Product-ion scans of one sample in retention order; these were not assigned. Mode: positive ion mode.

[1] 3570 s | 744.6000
strong (>30%): 603.578 183.997
medium (5-30%): 685.578 726.929 684.559
weak (<5%): 504.378 604.240 429.165 480.336

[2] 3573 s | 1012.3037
strong (>30%): 965.198 429.179
medium (5-30%): 431.102 979.305 964.028 503.215 281.125 996.204 355.167 505.099

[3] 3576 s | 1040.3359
strong (>30%): 429.111 503.150 355.052 963.269 281.058
medium (5-30%): 341.005 445.114 977.315 371.118 519.135

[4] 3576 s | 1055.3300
strong (>30%): 1036.755 341.248 1038.025 356.174 640.047
medium (5-30%): 430.197 942.405 1002.643 429.186 504.252

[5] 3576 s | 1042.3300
strong (>30%): 965.339 431.138 505.229 429.053 503.079 355.053 979.289 341.026 430.117 504.251

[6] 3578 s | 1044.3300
strong (>30%): 431.124 505.122 358.158 504.191 967.436 981.443 429.184 507.189 652.788 579.138

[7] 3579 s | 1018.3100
strong (>30%): 969.338

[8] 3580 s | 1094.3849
strong (>30%): 1078.076 872.620 1010.523 1035.640 651.582 865.917 561.347 930.214 855.439 765.780

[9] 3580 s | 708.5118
strong (>30%): 495.267 551.329
medium (5-30%): 439.204 184.073 607.393
weak (<5%): 185.077 383.142 186.078

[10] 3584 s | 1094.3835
strong (>30%): 1076.859 808.524 1076.147 1043.283 1061.810 793.694 804.491 607.304
medium (5-30%): 953.799 1049.345

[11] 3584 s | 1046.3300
strong (>30%): 357.082 969.261 433.151 430.101 431.122 507.181 505.165 343.061 508.254 432.226

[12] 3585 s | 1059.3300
strong (>30%): 1041.177 1041.991 729.664 785.833
medium (5-30%): 690.917 804.656 1044.529 801.685 838.266 739.316

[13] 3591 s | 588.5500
strong (>30%): 262.254
medium (5-30%): 280.264 283.265 250.253 100.113
weak (<5%): 184.074 355.117 359.650 141.110 224.130

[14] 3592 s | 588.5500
strong (>30%): 570.585 553.480 571.570 314.231 262.212 315.196
medium (5-30%): 313.265 558.599
weak (<5%): 528.490 525.433

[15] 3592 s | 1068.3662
strong (>30%): 1051.037 1050.150 1007.904 784.736 1008.819 787.207 1011.694 810.577 606.896
medium (5-30%): 845.067

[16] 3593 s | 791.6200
strong (>30%): 184.073
medium (5-30%): 185.077 186.078 125.000
weak (<5%): 187.081 98.984 104.107 120.966

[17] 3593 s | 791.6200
strong (>30%): 184.013 185.026
medium (5-30%): 186.046 748.557 650.567 747.520
weak (<5%): 732.560 649.626 187.077 773.737

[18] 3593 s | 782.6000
strong (>30%): 184.073 390.309 391.312
medium (5-30%): 389.306 599.499 146.982 641.590 393.297 723.474 577.519

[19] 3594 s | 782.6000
strong (>30%): 641.595 723.536 393.287 392.305 394.285 722.620
medium (5-30%): 390.320 764.615 391.311 389.313

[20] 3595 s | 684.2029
strong (>30%): 359.030 341.019 355.071 221.085 429.090 225.043 149.045
medium (5-30%): 285.010 239.095 299.062

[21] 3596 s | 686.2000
strong (>30%): 361.027 431.088 359.030 357.068 355.071 343.017 341.019 221.085 360.030 149.045

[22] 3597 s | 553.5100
strong (>30%): 553.509 239.184 240.202
medium (5-30%): 241.181 123.059 137.043 221.190
weak (<5%): 222.253 125.085 138.151

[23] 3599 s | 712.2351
strong (>30%): 266.297 429.111 503.183 593.261 694.541
medium (5-30%): 667.402 371.107 666.411 653.633 592.610

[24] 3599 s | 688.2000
strong (>30%): 361.027 343.016 357.069 149.045 363.024 362.028 221.085
medium (5-30%): 360.029 359.034 431.088

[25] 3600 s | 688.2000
strong (>30%): 431.120 433.109 432.113
medium (5-30%): 430.155 357.081 343.041 429.182 358.104 359.094 356.090

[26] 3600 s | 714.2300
strong (>30%): 266.316 431.144 696.664 697.555 595.267 283.232 695.544 311.205 328.214 430.517

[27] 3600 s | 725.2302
strong (>30%): 146.982 579.532
medium (5-30%): 601.514 542.489 682.492 164.008 361.275 109.101 362.285 464.703

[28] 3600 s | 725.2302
strong (>30%): 601.564
medium (5-30%): 681.505 364.247 682.531 365.263 600.676 666.568 627.649 579.668 362.294

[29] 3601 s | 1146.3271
strong (>30%): 1112.258
medium (5-30%): 355.174 429.103 430.208 1111.047 504.165 281.268 503.237 1129.326 341.051

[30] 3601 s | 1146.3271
strong (>30%): 1111.331 429.122 355.064
medium (5-30%): 1110.271 503.191 281.050 340.956 445.142 371.153 267.094

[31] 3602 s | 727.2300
strong (>30%): 629.646 683.619 684.665 602.630 603.702 709.677
medium (5-30%): 414.351 585.700 586.617 365.277

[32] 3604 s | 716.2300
strong (>30%): 378.346 575.614 698.873
medium (5-30%): 364.349 339.219 184.068 697.690 653.524 392.421 609.304

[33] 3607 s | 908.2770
strong (>30%): 355.070 285.010 359.029
medium (5-30%): 299.062 341.018 281.051 305.981 149.045 225.044 223.063

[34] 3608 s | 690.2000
strong (>30%): 363.024 361.027 362.026 149.045 345.014 151.042 227.039 223.081 343.016 287.007

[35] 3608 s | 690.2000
strong (>30%): 433.110 434.117 435.108 432.121 431.130
medium (5-30%): 359.095 345.060 357.109 358.105 344.038

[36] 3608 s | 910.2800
strong (>30%): 305.981
medium (5-30%): 355.071 283.019 285.010 357.069 356.072 359.030 104.107 281.052 299.062

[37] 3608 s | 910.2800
strong (>30%): 355.053 445.145 371.077 447.075 429.059 431.106 305.957 357.035 373.137 446.127

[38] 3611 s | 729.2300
strong (>30%): 391.371 390.339 393.319 392.328 711.646 669.530 364.271 670.464 365.286
medium (5-30%): 685.716

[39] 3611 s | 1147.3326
strong (>30%): 1114.322
medium (5-30%): 430.200 431.164 355.082 429.139 1131.974 1088.949 432.107 1113.005 1130.968

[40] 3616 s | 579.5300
strong (>30%): 579.529
medium (5-30%): 266.199 265.211 240.179 267.188 239.188 248.202
weak (<5%): 247.179 314.231 322.258

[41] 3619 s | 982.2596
strong (>30%): 355.033 371.119 445.090 429.076 281.055 341.003
medium (5-30%): 266.943 519.136 433.260 503.133

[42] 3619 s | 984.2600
strong (>30%): 371.074 355.140 445.022 447.132 446.139 281.008 357.108 372.069 373.064 341.080

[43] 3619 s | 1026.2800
strong (>30%): 1008.075 1008.977 963.385 355.167 400.285 929.949 990.030 992.084 686.766 297.253

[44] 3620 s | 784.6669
strong (>30%): 146.982 184.073
medium (5-30%): 579.535 601.518 95.086 125.000
weak (<5%): 109.101 264.269 441.237 97.101

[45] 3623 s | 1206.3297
strong (>30%): 1172.115 711.911 355.080 711.234 564.135 446.108 638.136 461.080
medium (5-30%): 973.133 429.128

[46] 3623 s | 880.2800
strong (>30%): 237.080
medium (5-30%): 238.080 239.076 311.099
weak (<5%): 163.061 223.064 313.096 312.099 225.045 793.478

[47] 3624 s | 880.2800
strong (>30%): 831.237
medium (5-30%): 237.019 830.603
weak (<5%): 237.987 831.840 609.161 239.009 829.525 311.045 608.206

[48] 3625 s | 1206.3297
strong (>30%): 355.050 1188.183 711.223 489.171 563.084 1022.749 1171.391 899.946 415.134 1188.873

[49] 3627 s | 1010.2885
strong (>30%): 371.128 355.071 341.066 429.071 445.028 519.174 281.060 728.527 325.021
medium (5-30%): 991.770

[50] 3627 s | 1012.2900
strong (>30%): 355.173 503.258 431.193 356.081 446.166 445.076 268.976 994.517 993.900 430.244

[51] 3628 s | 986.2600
strong (>30%): 371.176 355.130 357.167 373.174 431.182 447.202 283.148 281.103 521.117 445.112

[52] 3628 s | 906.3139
strong (>30%): 829.222 429.050
medium (5-30%): 355.027 888.676 506.478 887.566 845.751 847.595 824.777 846.625

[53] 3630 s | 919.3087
strong (>30%): 901.764 834.708 757.614 859.588
medium (5-30%): 900.978 837.777 861.655 588.553 638.295 586.470

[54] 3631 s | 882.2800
strong (>30%): 237.080 239.076 238.080
medium (5-30%): 240.077 223.063 225.060 163.060
weak (<5%): 241.072 313.094 149.045

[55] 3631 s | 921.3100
strong (>30%): 810.653 836.754 861.675 903.899
medium (5-30%): 861.002 862.661 893.791 885.571 904.995 559.346

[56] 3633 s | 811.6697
strong (>30%): 751.599 752.616 184.060
medium (5-30%): 793.716 627.617 628.594
weak (<5%): 753.611 670.698 811.663 605.710

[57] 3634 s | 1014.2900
strong (>30%): 432.292 954.055 995.849 503.175 447.126 445.912 505.198 827.841 520.125 839.876

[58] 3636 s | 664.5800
strong (>30%): 647.619 608.446 342.318
medium (5-30%): 343.319 629.623 341.315 646.631 607.476 552.377 288.230

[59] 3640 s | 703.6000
strong (>30%): 184.074
medium (5-30%): 340.294 339.290
weak (<5%): 313.274 314.277 364.261 365.266 266.288 125.000 104.107

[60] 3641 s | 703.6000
strong (>30%): 365.261 364.283 184.043 685.596
medium (5-30%): 339.293 340.307 391.306 390.315 643.646 605.652

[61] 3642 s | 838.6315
strong (>30%): 653.606 184.018 778.636
medium (5-30%): 779.641 780.654 791.667 654.604 756.596 777.560
weak (<5%): 652.628

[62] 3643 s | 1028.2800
strong (>30%): 1009.846 965.681 946.947 880.854 565.105 941.046 729.174 853.894 723.537 721.708

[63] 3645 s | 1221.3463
strong (>30%): 1187.262 1020.339
medium (5-30%): 355.110 1179.392 901.920 510.331 968.814 505.016 357.108 530.300

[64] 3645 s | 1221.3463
strong (>30%): 1186.341 1202.904 1205.470 503.531 1184.819 1063.038 1069.139 1204.698 356.153 445.101

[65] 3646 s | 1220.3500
strong (>30%): 1185.250 503.258
medium (5-30%): 341.050 429.173 758.296 1160.086 355.060 1202.389 1201.474 913.858

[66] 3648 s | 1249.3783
strong (>30%): 341.041 503.220 355.101 430.112 429.129 282.064 505.100 504.170 357.111 447.103

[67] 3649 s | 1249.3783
strong (>30%): 429.171 356.047 281.060 371.244 355.081
medium (5-30%): 1186.275 340.984 503.023 430.159 325.983

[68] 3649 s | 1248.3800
strong (>30%): 429.081 354.988 503.188 1185.413 340.956
medium (5-30%): 281.120 371.143 519.211 445.119 266.970

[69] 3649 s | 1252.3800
strong (>30%): 1189.397 355.145 327.017 341.145 429.131 356.095 431.081 505.237 373.988 446.057

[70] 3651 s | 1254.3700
strong (>30%): 1191.310 431.078 342.987 357.113 283.016 341.997 355.082 508.164 447.003
medium (5-30%): 505.193

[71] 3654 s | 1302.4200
strong (>30%): 1285.371 995.886 1064.984 918.961 994.847 1225.456 1254.139 971.452 1244.320 983.648

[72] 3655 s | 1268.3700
strong (>30%): 1252.381 1208.267 1250.702 702.795 807.283 1046.315
medium (5-30%): 1222.405 984.679 564.090 782.595

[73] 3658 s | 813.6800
strong (>30%): 184.036 628.596
medium (5-30%): 753.668 795.766 754.581 185.003
weak (<5%): 627.621 629.612 752.659 606.611

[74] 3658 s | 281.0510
strong (>30%): 281.052
medium (5-30%): 265.020
weak (<5%): 267.000

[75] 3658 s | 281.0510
strong (>30%): 263.095
medium (5-30%): 245.193 207.004 239.192 253.050 264.197 221.201 150.999 203.161 165.074

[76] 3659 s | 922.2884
strong (>30%): 445.150 371.167 446.131 355.171 372.107 430.083 355.982
medium (5-30%): 281.048 905.794 838.868

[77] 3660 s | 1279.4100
strong (>30%): 696.239 1261.386 1190.327 1194.894 850.443 950.624 355.081 1136.892 1220.395 489.174

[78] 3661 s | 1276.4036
strong (>30%): 1258.602 968.937 969.823 1217.351 429.078
medium (5-30%): 1248.373 814.447 1065.336 851.935 625.466

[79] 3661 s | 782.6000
strong (>30%): 184.074 641.588
medium (5-30%): 393.337 599.500 146.982 390.309 723.481 337.274 391.313 577.519

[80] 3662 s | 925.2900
strong (>30%): 906.916 865.592 445.099 373.056 343.017 448.139 371.195 447.304 907.841 429.988

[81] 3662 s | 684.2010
strong (>30%): 359.029 341.018 149.045 225.043 285.010 221.085
medium (5-30%): 355.070 299.062 239.095 281.052

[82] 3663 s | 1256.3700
strong (>30%): 1193.420 654.388 1192.576 1121.088 504.253 1211.389 981.973 1239.089 326.080 1201.005

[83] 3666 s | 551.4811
strong (>30%): 267.155
medium (5-30%): 495.270
weak (<5%): 211.083 197.098 533.568 185.076 239.233 183.066 462.974

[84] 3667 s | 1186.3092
strong (>30%): 1169.101 810.736
medium (5-30%): 1054.872 1170.055 1128.177 832.754 789.734 920.287 1159.024 1099.146

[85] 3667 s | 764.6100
strong (>30%): 184.073
medium (5-30%): 185.077 186.078 125.000
weak (<5%): 98.984

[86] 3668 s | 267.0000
strong (>30%): 249.199 211.170 185.099 197.136 123.070
medium (5-30%): 169.080 225.143 183.088 231.116 171.100

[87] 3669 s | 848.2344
strong (>30%): 236.999
medium (5-30%): 311.061 445.098 371.056 355.079 207.000 429.086 459.112 385.078 340.991

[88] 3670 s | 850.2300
strong (>30%): 237.079
medium (5-30%): 239.076 238.080
weak (<5%): 311.099 184.073 355.071 223.064 312.100 357.068 163.060

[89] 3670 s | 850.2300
strong (>30%): 236.994
medium (5-30%): 237.976 238.987 311.047 371.033 206.949 709.612 355.076 447.128 431.040

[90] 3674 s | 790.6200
strong (>30%): 184.012
medium (5-30%): 184.992 605.562 649.520 747.497 185.983 790.614
weak (<5%): 731.505 526.483 525.449

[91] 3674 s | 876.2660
strong (>30%): 184.074
medium (5-30%): 237.079 185.077 149.910
weak (<5%): 111.135 379.766 300.201 127.063 858.213 407.739

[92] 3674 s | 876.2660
strong (>30%): 734.617 816.598 735.730
medium (5-30%): 858.720 857.857 756.809 799.404 690.787 815.673 184.083

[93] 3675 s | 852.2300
strong (>30%): 237.080 239.076 238.080
medium (5-30%): 184.074 240.077 223.064
weak (<5%): 241.072 225.059 311.099 313.098

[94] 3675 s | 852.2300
strong (>30%): 236.995 239.002 237.984
medium (5-30%): 793.644 792.612 239.975 357.094 313.026 447.176 449.180

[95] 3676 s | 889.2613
strong (>30%): 183.992 830.653 705.656 803.648
medium (5-30%): 872.881 844.903 871.932 808.713 831.605 829.526

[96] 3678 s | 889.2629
strong (>30%): 829.721 871.774 828.808 870.897
medium (5-30%): 830.735 801.765 843.940 872.738 705.670 704.624

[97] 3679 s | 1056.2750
strong (>30%): 355.152 371.124 445.164 372.166 356.059 446.123 429.056 340.958 281.048 267.002

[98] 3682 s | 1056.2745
strong (>30%): 355.083 371.084 445.196 429.060 340.995
medium (5-30%): 281.018 266.989 503.206 519.142 325.036

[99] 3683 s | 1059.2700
strong (>30%): 355.040 372.116 356.045 446.178 371.108 373.165 447.086 429.062 357.049 445.083

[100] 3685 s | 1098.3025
strong (>30%): 811.736 1081.320 1064.387 1014.520 446.373 1082.073 885.434 810.512 912.242 1056.346

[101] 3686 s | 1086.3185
strong (>30%): 1037.227 355.040 503.071 281.044 429.066 1051.270
medium (5-30%): 1036.467 371.131 341.007 577.184

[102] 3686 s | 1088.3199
strong (>30%): 1039.084 355.067
medium (5-30%): 1053.214 281.060 429.128 356.102 505.149 431.108 357.048 430.091

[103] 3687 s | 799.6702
strong (>30%): 184.034
medium (5-30%): 781.680 658.622
weak (<5%): 739.715 740.623 756.564 755.546 657.608

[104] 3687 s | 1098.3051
strong (>30%): 811.993 1080.111 1038.060 1036.148 355.114 1061.958 627.758 267.746 842.405 978.997

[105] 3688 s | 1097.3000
strong (>30%): 1079.327 808.587 1037.924 807.571 835.814 1079.964 748.623 1061.583 940.895 1040.611

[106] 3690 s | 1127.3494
strong (>30%): 860.149 429.140 788.116 773.377 871.345 757.547 1067.591 712.187 603.598 1110.044

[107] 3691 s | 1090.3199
strong (>30%): 1041.233 1055.341
medium (5-30%): 357.135 355.121 505.187 356.147 1040.120 432.156 431.199 429.187

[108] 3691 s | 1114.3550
strong (>30%): 355.121 429.157 1038.387 281.053 504.222 356.063 430.105
medium (5-30%): 1037.530 1052.492 503.159

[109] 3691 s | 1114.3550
strong (>30%): 355.062 429.080 503.148 281.040 1037.214
medium (5-30%): 1051.415 371.104 577.151 445.150 341.051

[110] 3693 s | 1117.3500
strong (>30%): 1040.231 356.114 355.067 431.062 1054.377 357.125 430.029 429.130 505.195 504.142

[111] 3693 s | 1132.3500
strong (>30%): 970.644 1072.732 1018.069 856.374 835.712 1114.035 897.882 549.014 646.912 1114.854

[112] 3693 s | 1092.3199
strong (>30%): 1092.322
medium (5-30%): 1043.295
weak (<5%): 357.094 1057.415 356.139 506.296 359.056 358.130 431.201 355.120

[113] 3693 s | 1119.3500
strong (>30%): 357.162 1056.380 632.809 1042.326 356.150 431.084 358.086 614.734 505.244 355.098

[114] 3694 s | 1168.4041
strong (>30%): 1109.935 984.231 854.131 835.791 872.494 1151.945 508.355 1151.135 783.743 1013.754

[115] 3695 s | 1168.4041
strong (>30%): 1149.959 1108.950 1150.753 836.877 956.688 997.089 835.955 1136.123 495.113 1107.994

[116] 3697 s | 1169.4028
strong (>30%): 1152.938 1076.570 862.309 1038.908 1111.802 1071.828 878.898 453.132 1093.623 1091.347

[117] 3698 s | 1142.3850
strong (>30%): 1125.322 1126.211 1083.262
medium (5-30%): 430.201 835.747 1112.261 1127.137 1088.009 748.719 1111.584

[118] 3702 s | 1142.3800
strong (>30%): 1124.166 835.743 836.461 1125.038 1083.319
medium (5-30%): 1082.238 429.055 1038.590 697.469 937.488

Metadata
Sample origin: Mus musculus
Acquired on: LTQ Orbitrap Velos
Sample: material: lung; time: 2 days; method: lipidomics LC-MS/MS positive mode, LTQ Orbitrap Velos
Data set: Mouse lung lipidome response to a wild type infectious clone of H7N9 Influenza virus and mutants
